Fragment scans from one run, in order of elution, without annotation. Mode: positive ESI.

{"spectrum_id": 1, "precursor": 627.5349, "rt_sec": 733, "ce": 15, "data": {"67.0551": 3, "81.0683": 3, "101.0736": 3, "107.0876": 5, "157.1015": 3, "176.1520": 3, "203.1793": 6, "207.2132": 3, "249.2603": 3, "255.2296": 3, "286.2858": 3, "341.3062": 52, "342.3072": 16, "342.3184": 3, "343.2701": 3, "343.3186": 6, "355.2187": 3, "384.2438": 3, "435.2824": 3, "440.5402": 3, "553.1265": 3, "559.4481": 3, "565.4248": 4, "569.7206": 3, "573.6999": 3, "575.8717": 3, "600.4133": 4, "627.5347": 100}}

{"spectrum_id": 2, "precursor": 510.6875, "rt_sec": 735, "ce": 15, "data": {"67.0556": 9, "79.0541": 13, "132.0509": 11, "133.0833": 7, "136.0624": 48, "136.1623": 7, "137.0659": 14, "141.0660": 12, "144.0482": 10, "155.1182": 9, "159.0574": 23, "221.1400": 10, "243.1159": 9, "245.1146": 9, "252.1249": 11, "261.1252": 100, "261.1310": 30, "284.0587": 8, "313.0531": 8, "320.2208": 7, "327.9205": 10, "360.2515": 9, "375.1921": 11, "393.1504": 9, "428.0365": 23, "495.2919": 14, "507.9972": 8, "508.0052": 7}}

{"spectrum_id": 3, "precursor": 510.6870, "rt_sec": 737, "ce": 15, "data": {"109.1050": 15, "110.0815": 17, "116.0820": 28, "132.0482": 25, "136.0620": 100, "137.0860": 12, "167.9265": 13, "169.8486": 16, "170.0802": 13, "203.1240": 21, "243.1201": 23, "261.1284": 78, "262.1200": 38, "262.1356": 43, "262.2914": 22, "263.1246": 22, "285.3375": 19, "321.1562": 24, "322.1438": 15, "391.3307": 19, "434.4705": 14, "450.2388": 12, "450.2643": 14, "455.1985": 13, "455.2956": 14, "459.2621": 18, "472.3468": 15, "475.3279": 12}}

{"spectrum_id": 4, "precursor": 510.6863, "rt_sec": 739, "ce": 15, "data": {"99.0537": 7, "132.0484": 14, "136.0618": 100, "142.0849": 7, "142.1578": 15, "150.0921": 9, "175.0548": 10, "192.0444": 24, "207.1158": 8, "214.1193": 11, "225.1368": 12, "261.1229": 81, "261.1345": 28, "262.1278": 26, "263.1344": 10, "264.1210": 9, "290.2056": 11, "318.2078": 8, "319.2477": 13, "329.6999": 9, "332.1896": 9, "347.2175": 11, "381.2026": 9, "399.4356": 9, "408.0094": 11, "485.9588": 10, "493.3487": 7, "507.9968": 14}}

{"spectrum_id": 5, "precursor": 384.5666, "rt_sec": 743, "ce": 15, "data": {"81.0705": 81, "95.1059": 96, "109.0802": 54, "115.0194": 24, "125.0017": 37, "130.0660": 23, "135.0797": 32, "136.0603": 17, "142.0858": 38, "154.1232": 29, "158.1076": 48, "161.1305": 24, "173.1302": 27, "195.1759": 40, "196.0860": 21, "197.1912": 35, "213.1321": 33, "223.0958": 76, "251.1454": 77, "257.1030": 100, "265.2622": 37, "282.1633": 46, "282.2430": 25, "282.9222": 32, "299.2015": 64, "367.1662": 37, "367.2382": 30, "367.2752": 56}}

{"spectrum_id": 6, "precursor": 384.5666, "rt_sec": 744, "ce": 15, "data": {"96.0875": 49, "115.1377": 23, "129.0910": 45, "136.0642": 100, "138.0985": 20, "153.1037": 62, "207.1595": 17, "221.0958": 57, "261.1308": 17, "261.7273": 39, "266.2455": 55, "269.2478": 18, "282.1727": 36, "282.2386": 39, "282.2451": 21, "284.1841": 65, "284.2242": 52, "291.2197": 27, "299.2006": 48, "309.1979": 27, "324.2269": 18, "327.2756": 23, "329.2545": 28, "340.3082": 32, "345.2407": 52}}

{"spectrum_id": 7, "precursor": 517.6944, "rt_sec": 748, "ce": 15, "data": {"95.0851": 5, "114.0376": 10, "130.0849": 7, "136.0621": 46, "137.0654": 7, "157.0631": 4, "227.1169": 4, "236.2348": 8, "243.1166": 6, "252.2672": 6, "261.1263": 88, "262.1262": 13, "264.2703": 100, "265.2682": 10, "266.2816": 7, "281.0593": 4, "282.2806": 11, "428.0360": 21, "502.5051": 4, "511.4025": 5}}

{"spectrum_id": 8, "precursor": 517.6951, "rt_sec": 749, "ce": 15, "data": {"67.0537": 6, "88.0228": 4, "109.1008": 7, "123.1177": 5, "136.0621": 66, "137.0653": 5, "137.1307": 6, "159.0605": 9, "172.0292": 6, "175.0558": 9, "184.0979": 6, "252.2680": 12, "259.1216": 5, "261.1262": 92, "262.1262": 28, "263.1307": 5, "264.2682": 100, "265.2755": 5, "282.2816": 7, "319.8393": 4, "325.2159": 6, "333.2250": 5, "394.3626": 9, "395.0879": 10, "410.0242": 6, "428.0348": 11, "428.0429": 9, "507.9991": 7}}

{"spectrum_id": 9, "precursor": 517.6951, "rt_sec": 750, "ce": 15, "data": {"72.0445": 11, "132.0485": 8, "136.0621": 65, "137.0654": 5, "142.0866": 7, "159.0558": 6, "176.9974": 5, "252.2668": 12, "261.1269": 56, "264.2693": 100, "265.2748": 17, "268.1038": 7, "410.0232": 6, "428.0339": 9, "475.0573": 6, "502.5010": 10, "508.0055": 5}}

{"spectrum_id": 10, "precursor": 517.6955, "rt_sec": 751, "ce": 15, "data": {"61.0121": 5, "69.0716": 6, "72.0456": 4, "88.0232": 7, "95.0871": 11, "109.1039": 7, "125.9881": 5, "132.0465": 7, "136.0619": 51, "137.0648": 6, "199.2061": 5, "243.1201": 12, "252.2704": 15, "261.1266": 84, "262.1312": 14, "264.2628": 37, "264.2698": 100, "265.2711": 28, "282.2778": 12, "283.2836": 6, "410.0262": 7, "421.8126": 8, "422.7194": 6, "428.0302": 11, "428.0412": 15, "450.3892": 6, "500.1837": 4, "502.2205": 5}}

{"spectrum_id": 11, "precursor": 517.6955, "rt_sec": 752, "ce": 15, "data": {"88.0227": 8, "98.0251": 5, "115.0410": 5, "136.0624": 54, "142.0875": 5, "144.0900": 6, "159.0575": 11, "159.0654": 7, "167.1541": 5, "175.0527": 6, "184.0934": 7, "243.1145": 7, "251.0503": 5, "252.2697": 27, "261.1266": 54, "261.2822": 5, "262.1216": 7, "263.1732": 9, "264.2691": 100, "264.3194": 5, "265.2705": 8, "282.2803": 11, "312.0468": 16, "375.1622": 5, "417.3721": 6, "428.0300": 7, "428.0374": 8, "508.0011": 8}}

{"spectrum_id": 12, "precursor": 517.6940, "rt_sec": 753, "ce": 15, "data": {"96.0808": 5, "125.0828": 4, "135.1175": 7, "136.0612": 38, "243.1169": 5, "252.2689": 11, "256.2584": 4, "261.1272": 49, "262.1325": 5, "264.2694": 100, "265.2705": 28, "282.2784": 9, "315.2461": 5, "428.0330": 5, "502.5031": 5}}

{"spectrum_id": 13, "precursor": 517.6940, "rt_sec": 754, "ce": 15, "data": {"88.0200": 4, "97.0285": 5, "98.0608": 6, "114.0376": 5, "120.0371": 4, "124.0750": 6, "132.0491": 5, "136.0618": 19, "252.2669": 29, "261.1266": 38, "264.1242": 7, "264.2682": 100, "265.2718": 33, "428.0385": 11, "429.0419": 7, "502.4948": 6, "508.0010": 5}}

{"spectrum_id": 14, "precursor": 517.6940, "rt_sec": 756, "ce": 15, "data": {"96.0829": 5, "99.0543": 5, "136.0620": 34, "252.2690": 6, "261.1243": 25, "261.1303": 15, "262.1309": 7, "264.2685": 100, "265.2719": 18, "282.2740": 9, "282.2825": 16, "358.1411": 4, "428.0332": 14, "428.0449": 8, "483.4781": 5, "502.4958": 4}}

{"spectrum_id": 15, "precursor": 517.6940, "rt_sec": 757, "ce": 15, "data": {"69.0723": 5, "88.0218": 4, "136.0623": 21, "252.2689": 13, "261.1260": 25, "264.2683": 100, "265.2724": 29, "282.2773": 15}}

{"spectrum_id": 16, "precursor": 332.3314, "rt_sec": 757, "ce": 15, "data": {"91.0542": 27, "93.0670": 7, "117.0701": 8, "119.0852": 10, "120.0900": 12, "129.0739": 10, "149.0219": 13, "153.1373": 19, "160.0829": 12, "173.1240": 13, "197.1513": 13, "209.1338": 7, "212.2334": 18, "213.1009": 7, "213.1411": 26, "213.2406": 15, "215.0574": 6, "215.2590": 12, "219.2557": 6, "240.2689": 71, "241.2759": 15, "242.2781": 9, "245.1101": 13, "254.1990": 18, "282.2125": 12, "292.1245": 15, "316.1152": 11, "332.3352": 100}}

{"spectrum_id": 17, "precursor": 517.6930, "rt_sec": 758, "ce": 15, "data": {"112.0396": 5, "134.8289": 12, "136.0638": 19, "222.9813": 5, "243.1128": 5, "252.2727": 5, "261.1248": 24, "261.1305": 16, "264.2684": 100, "265.2707": 6, "354.9241": 4, "413.3533": 4, "428.0352": 11, "508.0005": 5, "510.8041": 5}}

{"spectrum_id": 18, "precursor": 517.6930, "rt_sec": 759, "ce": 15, "data": {"136.0626": 15, "166.0893": 5, "252.2679": 8, "261.1267": 31, "264.2685": 100, "265.2714": 5, "282.2782": 9, "502.4920": 6}}

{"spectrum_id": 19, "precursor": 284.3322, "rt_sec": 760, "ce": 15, "data": {"67.0540": 2, "83.9593": 1, "109.0998": 2, "125.0257": 1, "147.1149": 1, "149.1365": 1, "150.1406": 1, "170.0822": 2, "171.0678": 1, "186.1236": 1, "188.8802": 1, "190.1593": 1, "200.2509": 1, "218.2067": 1, "227.1983": 1, "231.1795": 1, "235.9014": 1, "240.2300": 1, "240.2382": 2, "252.2295": 1, "255.1513": 1, "264.9857": 1, "268.3018": 1, "269.0882": 1, "280.9689": 1, "284.3313": 100}}

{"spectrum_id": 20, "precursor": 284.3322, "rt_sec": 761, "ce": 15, "data": {"91.9478": 1, "113.8900": 1, "144.1378": 5, "165.0674": 1, "172.0762": 1, "192.9611": 2, "194.9632": 2, "199.0566": 2, "226.2143": 2, "227.2209": 2, "240.2365": 1, "246.1750": 1, "255.0832": 1, "256.0792": 2, "264.9174": 1, "284.3322": 100}}

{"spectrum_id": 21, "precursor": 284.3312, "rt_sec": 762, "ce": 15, "data": {"55.0556": 2, "108.0586": 2, "129.0734": 2, "133.1002": 1, "150.1366": 3, "154.1614": 1, "155.1052": 1, "164.1050": 1, "172.0902": 1, "173.1034": 1, "177.0711": 1, "177.1271": 2, "182.8413": 2, "183.1182": 2, "184.1104": 1, "184.1347": 1, "198.0946": 1, "199.1542": 1, "228.0935": 1, "228.9995": 1, "242.2299": 1, "244.9221": 1, "245.2197": 1, "257.1924": 4, "261.2409": 1, "263.7548": 1, "275.9202": 1, "284.3313": 100}}

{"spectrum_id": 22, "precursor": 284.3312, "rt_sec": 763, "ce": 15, "data": {"103.0545": 1, "106.0890": 1, "115.0550": 1, "121.1037": 1, "134.0783": 1, "142.0781": 1, "143.0896": 1, "156.0451": 1, "165.8229": 1, "170.0851": 1, "184.1703": 1, "188.1212": 1, "192.9573": 1, "211.1521": 1, "223.2144": 2, "257.1677": 3, "265.9309": 1, "266.2783": 1, "284.3320": 100}}

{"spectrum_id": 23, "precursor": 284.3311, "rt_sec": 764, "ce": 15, "data": {"84.0813": 1, "97.0659": 1, "107.0875": 1, "124.0031": 1, "127.1125": 2, "129.9295": 1, "130.0787": 1, "134.0095": 1, "157.0932": 1, "159.0166": 2, "167.0777": 1, "173.1308": 2, "184.1673": 1, "186.9002": 2, "226.8113": 1, "226.8744": 1, "230.1164": 1, "231.0680": 1, "234.1280": 1, "236.0425": 1, "240.0265": 1, "240.1365": 1, "244.1719": 1, "254.1181": 2, "264.7159": 1, "265.2729": 1, "280.2330": 1, "284.3311": 100}}

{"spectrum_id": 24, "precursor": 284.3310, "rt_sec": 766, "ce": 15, "data": {"63.0223": 1, "79.0442": 1, "79.0846": 1, "95.0861": 1, "135.1151": 1, "135.1555": 1, "146.1489": 1, "147.1325": 1, "167.0636": 1, "173.1320": 1, "181.0971": 2, "184.8383": 1, "197.1574": 1, "199.0758": 1, "200.0929": 1, "201.0564": 1, "226.2335": 1, "231.8140": 1, "238.0143": 2, "240.2296": 1, "243.0447": 2, "250.2475": 1, "252.7498": 1, "253.0652": 2, "264.2664": 1, "284.3318": 100}}

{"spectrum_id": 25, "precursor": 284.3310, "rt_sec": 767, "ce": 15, "data": {"95.0872": 2, "104.9823": 1, "136.0633": 1, "145.1023": 2, "150.0491": 1, "163.1069": 2, "169.0734": 2, "169.0927": 2, "177.0912": 1, "192.2324": 2, "202.0900": 2, "202.1283": 1, "212.0772": 1, "215.2560": 1, "228.1580": 1, "246.1023": 1, "247.0974": 2, "266.1534": 3, "269.2182": 1, "284.3311": 100}}

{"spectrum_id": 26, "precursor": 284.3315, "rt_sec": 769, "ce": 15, "data": {"93.0690": 2, "117.0667": 2, "130.1227": 1, "131.8870": 1, "131.9079": 3, "145.0715": 1, "146.0617": 3, "157.9509": 2, "163.9369": 1, "173.1039": 1, "178.1590": 1, "183.1158": 1, "184.1779": 2, "197.9730": 2, "199.1355": 1, "201.0959": 2, "210.0987": 1, "215.0187": 2, "226.8487": 2, "235.0267": 1, "240.2359": 4, "243.1120": 2, "252.9113": 1, "261.7377": 3, "266.1118": 2, "278.0935": 2, "281.7202": 1, "284.3322": 100}}

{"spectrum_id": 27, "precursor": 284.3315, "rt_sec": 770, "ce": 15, "data": {"62.9907": 1, "71.0857": 2, "95.0851": 2, "122.1054": 3, "129.1434": 2, "174.1036": 1, "182.0733": 4, "213.0935": 5, "220.0673": 2, "226.1173": 2, "240.2313": 3, "257.0933": 4, "266.1636": 6, "267.1778": 3, "269.1920": 2, "284.3317": 100}}

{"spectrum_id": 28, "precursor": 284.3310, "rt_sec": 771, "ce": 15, "data": {"65.0242": 1, "72.8891": 2, "87.0777": 1, "89.9306": 1, "91.0538": 1, "95.0487": 1, "118.1050": 1, "163.0902": 1, "167.1417": 3, "169.9838": 2, "180.8600": 1, "183.1188": 4, "184.1709": 1, "186.0992": 1, "230.0966": 1, "234.7339": 2, "240.2282": 1, "240.2343": 1, "243.1226": 1, "261.1359": 1, "266.7886": 2, "267.2154": 3, "270.1828": 1, "270.7608": 2, "270.7739": 1, "277.7592": 1, "284.3307": 100}}

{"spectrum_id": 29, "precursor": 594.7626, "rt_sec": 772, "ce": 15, "data": {"53.9597": 13, "68.0571": 9, "95.0877": 13, "136.0627": 36, "145.1017": 9, "157.0288": 10, "159.0596": 22, "243.1182": 15, "261.1254": 100, "262.1246": 9, "264.2641": 8, "264.2733": 9, "311.2570": 8, "313.2708": 9, "313.2767": 12, "316.2667": 8, "321.2993": 11, "335.1879": 16, "341.0908": 15, "390.0724": 9, "452.2419": 11, "457.3513": 55, "458.3556": 10, "460.9388": 10, "489.6674": 9, "499.3521": 100, "500.3549": 18, "531.4003": 11}}

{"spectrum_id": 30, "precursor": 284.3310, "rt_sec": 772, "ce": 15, "data": {"130.0743": 1, "136.0760": 2, "138.0630": 2, "145.0992": 3, "150.0775": 2, "156.1759": 6, "160.0878": 2, "161.0756": 1, "183.0951": 1, "184.1701": 2, "203.0843": 2, "214.1178": 2, "230.8564": 2, "240.2353": 1, "284.3305": 100}}

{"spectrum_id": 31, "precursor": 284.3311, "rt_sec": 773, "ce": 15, "data": {"91.0538": 1, "94.0659": 1, "116.0488": 1, "131.0605": 2, "144.8671": 1, "145.0659": 1, "171.1034": 1, "176.1387": 2, "186.0915": 1, "188.8993": 1, "195.8712": 2, "196.9456": 5, "198.0638": 1, "198.1163": 1, "199.1632": 1, "201.0994": 1, "206.0665": 1, "214.1569": 1, "222.0295": 1, "232.1566": 2, "244.1589": 3, "251.8228": 1, "269.2029": 1, "282.3499": 1, "284.3303": 100}}

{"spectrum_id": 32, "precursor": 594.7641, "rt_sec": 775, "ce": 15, "data": {"85.1000": 27, "136.0614": 95, "141.0679": 14, "142.0862": 27, "192.0429": 14, "195.0983": 13, "239.1792": 16, "261.1256": 100, "261.7532": 13, "262.1284": 38, "263.1179": 16, "264.0620": 13, "284.2481": 21, "308.2300": 12, "313.2759": 37, "316.2669": 21, "341.2440": 15, "367.2498": 16, "369.2608": 24, "437.1135": 13, "457.3461": 85, "457.3646": 17, "458.3555": 38, "471.3215": 16, "499.3512": 55, "499.3654": 21, "500.3605": 20, "542.2585": 19}}

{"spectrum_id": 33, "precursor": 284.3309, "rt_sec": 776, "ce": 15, "data": {"85.0995": 2, "94.0372": 5, "117.0682": 2, "155.1610": 1, "159.1154": 1, "161.0596": 2, "171.0348": 1, "178.1779": 3, "181.0726": 2, "199.0723": 1, "202.1510": 1, "209.0360": 1, "228.9870": 1, "240.0505": 1, "242.0459": 1, "243.1228": 1, "244.2589": 1, "268.2964": 2, "284.3313": 100}}

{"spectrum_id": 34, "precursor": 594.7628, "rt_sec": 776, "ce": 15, "data": {"88.0220": 20, "93.0696": 20, "105.0728": 12, "129.0698": 26, "132.0490": 41, "136.0617": 67, "209.1906": 15, "243.1156": 21, "261.1254": 61, "262.1298": 17, "313.2690": 17, "313.2772": 22, "314.2819": 17, "323.0895": 13, "333.0733": 14, "418.1357": 12, "419.9253": 11, "457.3481": 84, "458.3507": 25, "458.7885": 13, "485.1805": 14, "497.3428": 14, "499.3546": 100, "500.3618": 20, "535.6724": 15, "540.2535": 21, "567.2443": 16, "580.3554": 12}}

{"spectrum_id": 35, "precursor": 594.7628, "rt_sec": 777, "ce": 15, "data": {"88.0227": 10, "91.0510": 10, "93.0711": 13, "130.0342": 10, "136.0628": 38, "137.0598": 15, "142.0809": 15, "159.0599": 16, "175.0591": 9, "261.1253": 100, "291.2681": 11, "297.2290": 12, "309.7591": 12, "313.2737": 14, "393.4305": 20, "411.0298": 10, "457.3509": 92, "458.3555": 25, "489.6760": 9, "497.3261": 9, "497.3458": 23, "499.3333": 9, "499.3425": 26, "499.3582": 44, "499.3663": 21, "500.3614": 9, "502.3059": 9, "594.7573": 16}}

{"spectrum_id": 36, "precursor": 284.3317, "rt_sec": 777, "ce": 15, "data": {"93.0706": 5, "111.0259": 2, "131.0615": 3, "145.0782": 7, "146.0702": 3, "153.9118": 2, "165.1472": 2, "168.0552": 2, "178.9665": 2, "183.0901": 5, "202.1323": 2, "203.1185": 2, "212.0708": 2, "213.1014": 2, "221.9705": 3, "224.0508": 4, "224.1448": 2, "226.2182": 2, "233.9384": 3, "240.1474": 4, "252.2329": 4, "256.2459": 3, "266.2597": 2, "266.2811": 2, "269.1526": 3, "269.8021": 3, "277.0722": 2, "284.3304": 100}}

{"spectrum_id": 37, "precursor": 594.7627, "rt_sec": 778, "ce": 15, "data": {"70.0306": 16, "91.0563": 23, "107.0849": 12, "114.0389": 25, "130.0867": 23, "136.0603": 51, "142.0873": 33, "184.0971": 16, "192.0365": 13, "201.1622": 16, "243.1151": 15, "261.1250": 100, "261.1310": 37, "313.2731": 24, "359.1071": 16, "369.2589": 16, "379.1907": 16, "408.4615": 15, "447.1926": 13, "457.3476": 49, "457.3581": 27, "458.3447": 25, "458.3579": 25, "465.0807": 14, "497.3355": 13, "499.3593": 60, "500.3580": 26, "541.2717": 15}}

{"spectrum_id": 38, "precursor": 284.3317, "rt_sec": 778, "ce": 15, "data": {"105.0696": 1, "109.0998": 1, "111.0789": 2, "127.1124": 1, "155.0888": 4, "161.9088": 1, "171.0705": 1, "184.1140": 1, "185.1325": 1, "189.1719": 2, "211.0773": 1, "228.1508": 1, "239.9705": 2, "242.1900": 1, "244.1187": 1, "252.0327": 2, "254.2027": 2, "268.1172": 2, "284.3331": 100}}

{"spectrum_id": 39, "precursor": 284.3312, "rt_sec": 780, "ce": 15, "data": {"85.0916": 1, "109.1024": 1, "120.0787": 1, "123.1158": 1, "132.9955": 1, "134.0980": 1, "142.0796": 4, "157.1059": 2, "158.0802": 2, "171.0948": 1, "177.2213": 2, "182.0844": 2, "190.1379": 1, "190.1592": 2, "197.0930": 2, "199.2179": 2, "201.0462": 2, "212.0798": 1, "225.1144": 2, "242.1428": 5, "280.2806": 1, "284.3309": 100}}

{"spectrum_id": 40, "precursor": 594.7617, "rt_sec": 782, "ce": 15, "data": {"79.0559": 7, "88.0240": 13, "95.0871": 8, "107.0878": 7, "114.0376": 7, "117.0699": 8, "136.0597": 25, "136.0641": 15, "137.0644": 7, "142.0859": 16, "161.1006": 10, "192.0414": 15, "243.1155": 16, "249.1859": 8, "261.1262": 100, "313.2772": 30, "395.4744": 7, "409.1797": 7, "457.3469": 20, "457.3630": 29, "458.3479": 12, "471.3269": 24, "489.6648": 12, "497.3333": 8, "497.3423": 7, "499.3520": 58, "499.3629": 36, "500.3527": 17}}

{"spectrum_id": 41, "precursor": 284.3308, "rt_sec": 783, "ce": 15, "data": {"75.0368": 1, "84.0829": 2, "95.0254": 3, "95.0829": 1, "127.1223": 1, "138.1268": 4, "153.0669": 1, "163.1337": 1, "166.9295": 2, "168.0792": 1, "176.0325": 3, "183.0803": 1, "184.1377": 2, "193.0879": 1, "224.1219": 2, "227.1982": 3, "234.8349": 2, "242.1592": 2, "242.2473": 1, "244.1461": 1, "250.1628": 6, "257.0911": 2, "265.2537": 1, "267.2162": 2, "284.3318": 100}}

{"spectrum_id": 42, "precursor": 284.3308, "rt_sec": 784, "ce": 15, "data": {"60.0780": 1, "77.0048": 1, "121.1014": 1, "161.0829": 2, "165.1491": 1, "174.1110": 2, "185.2135": 1, "201.1406": 2, "224.0730": 2, "227.9334": 1, "235.9920": 2, "240.1110": 1, "242.2299": 1, "257.1800": 2, "267.0341": 1, "267.1695": 2, "272.2298": 2, "284.3314": 100}}

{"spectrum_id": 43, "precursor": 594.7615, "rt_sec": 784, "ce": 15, "data": {"95.0498": 8, "95.0846": 11, "99.0444": 13, "105.0685": 9, "105.0711": 15, "114.0373": 7, "130.0866": 7, "131.0870": 7, "132.0489": 14, "133.1005": 7, "136.0619": 78, "142.0882": 8, "159.0602": 12, "243.1200": 8, "261.1267": 72, "271.2025": 7, "313.2765": 20, "323.0801": 8, "334.1350": 10, "359.0989": 10, "387.2205": 11, "419.1050": 8, "457.3502": 16, "473.3307": 9, "481.3521": 7, "499.3591": 100, "500.3719": 8, "556.4272": 9}}

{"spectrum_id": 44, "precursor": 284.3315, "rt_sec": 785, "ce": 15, "data": {"95.0849": 2, "102.0559": 2, "110.9554": 3, "121.0074": 8, "127.0556": 3, "137.9720": 1, "145.0734": 2, "153.0669": 2, "173.0711": 2, "186.1151": 2, "198.9854": 3, "200.1219": 1, "211.0832": 1, "223.9910": 2, "229.1066": 2, "238.8951": 3, "243.1316": 1, "249.1575": 3, "267.1251": 2, "284.3312": 100}}

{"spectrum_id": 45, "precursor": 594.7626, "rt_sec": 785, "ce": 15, "data": {"93.0690": 6, "111.1156": 9, "112.0746": 6, "114.0399": 7, "115.0502": 10, "119.0857": 7, "121.0603": 9, "124.0765": 8, "136.0615": 25, "149.0748": 9, "157.0295": 7, "159.0596": 22, "243.1148": 22, "261.1247": 61, "261.1303": 14, "262.1261": 6, "264.0602": 11, "341.0871": 7, "453.3299": 6, "453.3578": 8, "457.3527": 27, "471.3208": 12, "489.6590": 6, "497.0745": 16, "497.6866": 7, "499.3570": 100, "500.3550": 7, "501.2122": 7}}

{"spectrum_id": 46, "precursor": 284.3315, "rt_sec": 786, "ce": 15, "data": {"66.0113": 2, "78.0343": 3, "115.0538": 3, "145.0994": 1, "184.1072": 1, "185.1902": 1, "186.0863": 2, "194.0852": 1, "197.1074": 1, "223.9452": 1, "226.2155": 3, "231.1221": 1, "245.1569": 1, "266.1815": 1, "267.1359": 1, "284.3310": 100}}

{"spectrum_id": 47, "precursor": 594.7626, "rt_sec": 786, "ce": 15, "data": {"86.0687": 14, "99.0567": 11, "114.0371": 9, "128.1085": 12, "136.0630": 38, "149.8971": 8, "159.0603": 9, "159.1168": 5, "160.0632": 10, "168.0647": 6, "183.0607": 6, "192.0423": 8, "227.0862": 7, "227.1452": 5, "243.1192": 13, "261.1265": 100, "264.2677": 6, "284.1651": 5, "313.2746": 15, "359.1014": 8, "428.0329": 8, "457.3465": 28, "471.3232": 11, "497.3426": 7, "499.3588": 100, "500.2919": 5, "500.3565": 19, "588.8429": 6}}

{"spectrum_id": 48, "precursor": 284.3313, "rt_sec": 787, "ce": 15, "data": {"79.0559": 2, "97.0665": 1, "109.0735": 1, "119.0841": 2, "144.8939": 3, "146.8790": 3, "149.1898": 1, "152.1395": 1, "155.0602": 2, "157.0991": 1, "158.2039": 1, "158.9940": 1, "161.0685": 2, "174.0645": 2, "186.0685": 2, "196.1692": 2, "218.0778": 1, "218.1256": 1, "225.1198": 1, "226.1814": 2, "252.1047": 3, "262.0857": 2, "268.3041": 2, "284.3308": 100}}

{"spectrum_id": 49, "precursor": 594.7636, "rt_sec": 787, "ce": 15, "data": {"99.0536": 5, "114.0361": 5, "124.0763": 6, "131.0854": 8, "135.1142": 5, "136.0617": 27, "179.1215": 6, "184.0445": 6, "184.0983": 9, "243.1141": 7, "248.2862": 20, "261.1279": 80, "262.1316": 13, "262.2477": 5, "279.0538": 8, "286.2294": 6, "311.2545": 11, "313.2766": 19, "359.1095": 13, "457.3453": 14, "471.3216": 6, "481.3419": 6, "496.3972": 8, "499.3546": 100, "500.3564": 5, "535.4187": 5, "554.1038": 5, "565.7555": 6}}

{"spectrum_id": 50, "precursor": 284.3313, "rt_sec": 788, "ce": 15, "data": {"128.0603": 1, "161.1171": 1, "166.8884": 1, "171.0757": 1, "176.8413": 2, "179.0308": 3, "185.1683": 1, "211.0786": 2, "212.0930": 2, "222.0318": 1, "230.1833": 1, "240.2282": 1, "240.2353": 3, "243.1364": 1, "249.7167": 1, "263.0750": 2, "268.2981": 1, "270.1223": 1, "284.3308": 100}}

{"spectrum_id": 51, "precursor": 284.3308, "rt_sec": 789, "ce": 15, "data": {"68.9457": 2, "95.0602": 1, "96.0893": 1, "108.9172": 1, "119.8872": 1, "136.1682": 1, "147.8076": 1, "159.1067": 1, "167.0161": 1, "172.0897": 3, "173.1927": 1, "175.8922": 1, "178.1954": 1, "184.1721": 1, "186.2165": 1, "198.0267": 1, "200.0916": 1, "201.0899": 2, "205.9601": 1, "212.0516": 2, "226.2072": 1, "232.7330": 2, "242.0979": 1, "251.9985": 1, "252.1125": 1, "261.2408": 1, "273.3417": 1, "284.3314": 100}}

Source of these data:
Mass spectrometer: Waters SYNAPT G2-S
